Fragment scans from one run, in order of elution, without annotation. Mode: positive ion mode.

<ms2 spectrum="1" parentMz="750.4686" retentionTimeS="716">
<m_z>158.962 226.950 228.958 353.091 362.927 474.947 483.388 685.436 686.442 687.437 693.356 709.377 710.382 711.378 712.393 713.393 746.853 747.840</m_z>
<abundance>12.7 18.9 14.3 10.0 11.3 16.6 9.8 100.0 36.5 14.3 12.3 91.2 55.1 45.7 20.5 11.9 12.7 16.2</abundance>
</ms2>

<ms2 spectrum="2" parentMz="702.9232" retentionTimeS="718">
<m_z>158.964 226.952 227.956 362.927 378.304 430.915 431.924 498.902 551.336 566.887 567.896 634.886 654.533 669.476 698.990 699.483 701.409</m_z>
<abundance>24.5 42.8 8.7 30.1 5.7 100.0 18.0 18.0 4.6 14.3 5.3 8.8 4.6 7.3 5.4 7.0 19.2</abundance>
</ms2>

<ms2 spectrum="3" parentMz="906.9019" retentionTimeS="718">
<m_z>158.966 226.952 227.027 362.927 430.917 459.211 460.231 498.902 515.241 520.244 566.896 591.256 606.291 634.879 767.480 770.847 903.566 904.569</m_z>
<abundance>15.1 100.0 13.8 30.6 27.5 13.0 11.6 11.6 11.8 20.5 13.9 15.3 30.1 36.4 11.0 13.1 39.1 24.5</abundance>
</ms2>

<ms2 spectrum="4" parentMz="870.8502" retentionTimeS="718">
<m_z>158.963 226.950 294.957 362.927 430.920 498.903 499.911 555.804 566.892 593.285 602.221 634.879 685.414 702.851 732.802 735.816 770.846 867.563</m_z>
<abundance>18.6 100.0 10.0 32.1 33.0 24.0 11.4 11.8 15.3 12.2 10.5 14.0 10.7 12.4 10.5 10.3 11.4 22.9</abundance>
</ms2>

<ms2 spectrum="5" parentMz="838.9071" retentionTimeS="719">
<m_z>158.966 175.118 226.952 227.956 305.179 362.926 430.914 431.918 498.902 566.889 567.893 579.390 583.241 634.875 635.882 663.110 702.866 770.846</m_z>
<abundance>12.1 5.8 100.0 10.7 6.3 28.8 37.9 7.2 12.1 36.1 12.0 6.5 6.1 29.3 6.5 5.9 44.0 18.5</abundance>
</ms2>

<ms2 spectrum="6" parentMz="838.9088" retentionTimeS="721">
<m_z>158.964 226.950 227.951 273.182 294.940 358.963 362.928 379.926 430.912 498.893 499.900 566.890 567.902 585.443 634.878 702.864 734.755 770.868</m_z>
<abundance>24.0 100.0 10.4 6.2 8.5 6.4 8.5 7.3 31.3 7.4 8.2 38.8 10.8 10.0 20.3 29.8 6.8 9.8</abundance>
</ms2>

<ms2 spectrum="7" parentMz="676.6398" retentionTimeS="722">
<m_z>226.947 292.214 321.676 362.306 378.294 379.300 392.314 406.322 420.342 435.366 476.405 490.418 495.262 533.467 658.568 663.452 664.450 673.651</m_z>
<abundance>43.9 34.1 34.7 35.3 100.0 35.3 42.8 33.5 57.8 43.9 62.4 45.1 50.9 53.2 59.0 60.7 59.0 43.9</abundance>
</ms2>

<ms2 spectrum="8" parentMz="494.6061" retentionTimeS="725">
<m_z>158.962 175.004 219.812 226.951 242.245 242.283 268.266 269.297 270.317 270.968 294.942 325.320 336.110 362.924 391.958 427.212 466.324 492.547</m_z>
<abundance>12.3 6.1 7.1 100.0 7.8 9.0 5.7 5.7 6.1 5.8 15.2 6.2 6.8 32.2 6.4 5.7 5.7 12.1</abundance>
</ms2>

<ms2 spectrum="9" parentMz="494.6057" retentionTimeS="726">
<m_z>158.964 212.244 226.949 239.784 241.271 242.937 243.288 256.267 257.262 268.302 270.312 275.104 294.940 357.148 362.925 435.237 492.284 492.551</m_z>
<abundance>31.7 18.5 100.0 19.4 17.6 19.8 18.5 25.1 18.5 20.7 30.0 19.4 18.1 19.8 63.0 20.3 18.1 22.9</abundance>
</ms2>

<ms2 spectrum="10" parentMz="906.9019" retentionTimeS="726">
<m_z>158.963 220.273 226.952 283.263 294.940 362.931 363.932 371.175 420.287 420.919 430.916 498.899 634.875 635.883 702.867 770.851 903.559 904.567</m_z>
<abundance>16.7 9.5 100.0 10.2 15.0 40.5 11.7 10.0 15.6 10.0 22.8 18.0 49.0 13.4 23.2 33.2 20.4 20.2</abundance>
</ms2>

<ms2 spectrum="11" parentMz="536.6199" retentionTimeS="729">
<m_z>156.994 240.272 254.284 264.295 281.063 284.296 284.324 285.298 336.920 362.928 453.784 479.539 503.106 533.343 533.567 534.350 534.482 534.559</m_z>
<abundance>32.1 33.3 34.6 33.3 32.1 100.0 33.3 33.3 34.0 52.6 32.7 44.9 37.2 55.1 61.5 47.5 51.3 53.2</abundance>
</ms2>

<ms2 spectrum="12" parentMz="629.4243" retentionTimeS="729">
<m_z>142.939 158.963 162.116 218.926 226.952 275.164 340.991 345.358 354.893 362.925 422.885 430.910 556.878 561.537 566.006 585.537 595.347 626.482</m_z>
<abundance>27.1 31.5 27.1 28.4 82.7 100.0 27.1 31.5 27.8 28.4 29.6 95.6 27.1 29.0 29.6 29.0 29.0 38.9</abundance>
</ms2>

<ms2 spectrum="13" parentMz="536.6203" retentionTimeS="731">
<m_z>130.161 158.968 254.293 256.262 268.970 271.318 284.295 284.335 285.295 285.335 330.252 453.764 471.490 473.224 507.264 533.311 534.491 534.564</m_z>
<abundance>56.1 54.2 42.1 63.6 62.6 43.0 100.0 43.0 43.9 40.2 43.9 41.1 53.3 43.0 40.2 44.9 89.7 49.5</abundance>
</ms2>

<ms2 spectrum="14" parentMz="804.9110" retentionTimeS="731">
<m_z>146.117 147.093 147.123 158.960 226.952 271.099 284.297 362.927 401.939 430.915 432.931 474.891 498.897 566.890 595.462 634.873 636.403 672.411</m_z>
<abundance>39.0 8.8 8.6 8.6 100.0 11.6 8.6 16.8 9.8 43.0 8.8 9.8 19.2 19.2 9.8 20.8 9.2 9.6</abundance>
</ms2>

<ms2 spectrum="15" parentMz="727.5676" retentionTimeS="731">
<m_z>158.962 685.436 686.439 687.439 688.442</m_z>
<abundance>4.1 100.0 55.7 17.9 4.0</abundance>
</ms2>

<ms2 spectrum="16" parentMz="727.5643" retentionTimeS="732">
<m_z>685.433 686.436 687.438</m_z>
<abundance>100.0 52.1 14.7</abundance>
</ms2>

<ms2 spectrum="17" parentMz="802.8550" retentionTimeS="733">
<m_z>58.023 137.111 146.118 147.122 158.964 226.950 242.945 362.930 363.948 430.915 498.898 522.593 566.895 602.086 650.522 676.811 702.849 735.504</m_z>
<abundance>10.3 12.9 13.1 18.1 29.1 100.0 11.8 15.2 12.9 11.8 34.2 13.3 15.2 10.3 10.8 11.0 11.0 11.4</abundance>
</ms2>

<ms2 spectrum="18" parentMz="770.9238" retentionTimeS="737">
<m_z>159.022 227.033 228.033 237.193 295.048 363.056 377.364 379.371 431.069 441.367 499.080 567.095 568.093 635.100 686.772 701.654 703.115 770.925</m_z>
<abundance>14.5 100.0 7.0 5.6 5.7 14.1 34.6 6.9 38.1 4.9 29.7 14.3 4.9 23.1 5.3 6.4 4.9 6.4</abundance>
</ms2>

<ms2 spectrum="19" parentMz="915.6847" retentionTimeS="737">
<m_z>121.069 227.033 243.018 244.036 302.285 353.031 439.321 499.083 504.421 508.338 522.794 560.713 659.597 660.602 754.826 761.105 873.933 912.907</m_z>
<abundance>31.0 84.5 33.6 36.1 29.7 30.3 31.0 45.2 47.1 33.6 31.0 31.6 100.0 32.9 31.6 30.3 31.0 54.8</abundance>
</ms2>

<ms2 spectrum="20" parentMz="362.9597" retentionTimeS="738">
<m_z>90.991 158.992 226.992 227.993 297.041 330.204 361.207 361.268 361.442</m_z>
<abundance>9.0 75.6 100.0 7.8 6.7 7.1 6.2 4.9 7.2</abundance>
</ms2>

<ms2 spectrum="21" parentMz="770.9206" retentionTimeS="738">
<m_z>90.996 123.137 158.994 226.992 362.990 377.299 378.302 402.307 430.990 476.296 498.986 566.989 632.617 634.990 635.137 694.951 702.994 704.732</m_z>
<abundance>8.0 6.5 16.9 100.0 18.2 52.0 25.0 6.4 31.2 6.7 25.3 28.9 7.2 7.1 6.5 7.5 9.2 6.4</abundance>
</ms2>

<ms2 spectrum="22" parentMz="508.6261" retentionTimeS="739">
<m_z>109.119 133.007 226.993 256.311 270.327 371.232 377.741 439.230 440.219 440.253 443.431 466.291 470.003 492.531 492.592 493.587 505.430 506.840</m_z>
<abundance>50.6 57.2 63.7 85.7 62.6 76.9 41.8 100.0 41.8 47.2 48.4 51.7 46.2 42.9 47.2 41.8 42.9 49.5</abundance>
</ms2>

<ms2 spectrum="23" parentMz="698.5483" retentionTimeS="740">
<m_z>136.137 158.988 226.992 270.988 294.986 362.988 364.000 395.765 430.989 498.986 499.996 566.991 567.995 594.516 634.996 684.711 695.566 696.861</m_z>
<abundance>10.8 17.1 100.0 8.7 28.5 29.9 8.2 8.0 45.2 26.4 8.7 36.3 11.6 8.7 16.7 8.9 8.0 10.1</abundance>
</ms2>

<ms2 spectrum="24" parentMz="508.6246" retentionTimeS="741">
<m_z>90.991 155.095 158.990 173.878 184.922 226.998 256.313 266.328 285.338 302.035 371.229 389.249 437.336 439.233 440.233 506.407 506.579</m_z>
<abundance>43.9 40.9 32.6 45.5 37.9 62.9 30.3 34.9 28.0 31.8 100.0 36.4 44.7 23.5 29.5 27.3 21.2</abundance>
</ms2>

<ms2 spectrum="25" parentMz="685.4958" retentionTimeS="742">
<m_z>158.961 220.074 226.949 242.932 267.174 362.924 379.919 414.946 430.907 496.267 510.854 593.452 620.587 665.533 680.889 683.437 683.552 683.656</m_z>
<abundance>39.7 50.8 65.5 41.4 39.7 46.5 49.1 40.5 49.1 44.0 40.5 43.1 45.7 41.4 39.7 100.0 46.5 42.2</abundance>
</ms2>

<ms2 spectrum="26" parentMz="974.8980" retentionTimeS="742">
<m_z>158.963 226.952 227.953 294.938 362.926 430.915 498.902 566.892 634.876 702.872 704.870 770.840 838.851 839.485 840.500 841.497 906.825 971.703</m_z>
<abundance>14.8 100.0 17.1 16.7 65.2 23.1 14.0 17.9 13.2 30.1 15.0 38.8 12.4 18.2 13.4 12.6 12.8 15.5</abundance>
</ms2>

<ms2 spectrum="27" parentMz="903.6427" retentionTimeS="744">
<m_z>158.994 226.992 362.989 430.990 459.300 498.994 520.341 548.373 566.982 575.370 583.354 634.992 661.416 662.427 702.991 770.988 839.647 841.649</m_z>
<abundance>28.8 100.0 27.4 17.2 11.1 21.6 11.9 11.6 24.0 31.1 12.3 17.2 31.2 15.0 16.7 25.7 27.4 11.8</abundance>
</ms2>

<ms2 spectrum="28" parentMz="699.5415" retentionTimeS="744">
<m_z>90.991 158.992 159.025 226.992 294.989 362.991 430.990 433.015 498.988 500.003 562.053 566.997 585.238 614.569 634.992 669.600 696.759 697.731</m_z>
<abundance>7.0 35.6 9.3 100.0 12.3 33.4 90.7 7.3 26.8 12.5 9.6 29.3 7.2 8.0 10.0 7.7 9.8 10.2</abundance>
</ms2>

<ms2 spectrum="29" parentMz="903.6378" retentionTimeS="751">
<m_z>158.977 226.970 294.966 362.955 430.949 487.285 498.941 566.944 575.311 634.932 635.940 661.364 702.922 770.931 837.539 837.594 839.568 903.633</m_z>
<abundance>8.6 100.0 8.6 26.9 20.9 8.3 15.3 22.3 10.3 18.1 9.4 14.1 14.5 14.1 9.4 8.7 20.7 16.0</abundance>
</ms2>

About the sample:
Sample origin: Cyanobacteria
Acquired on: maXis
Preparation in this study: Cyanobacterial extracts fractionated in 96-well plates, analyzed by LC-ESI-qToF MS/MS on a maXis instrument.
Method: LC-ESI-qToF MS/MS, maXis
Data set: Cyanobacteria
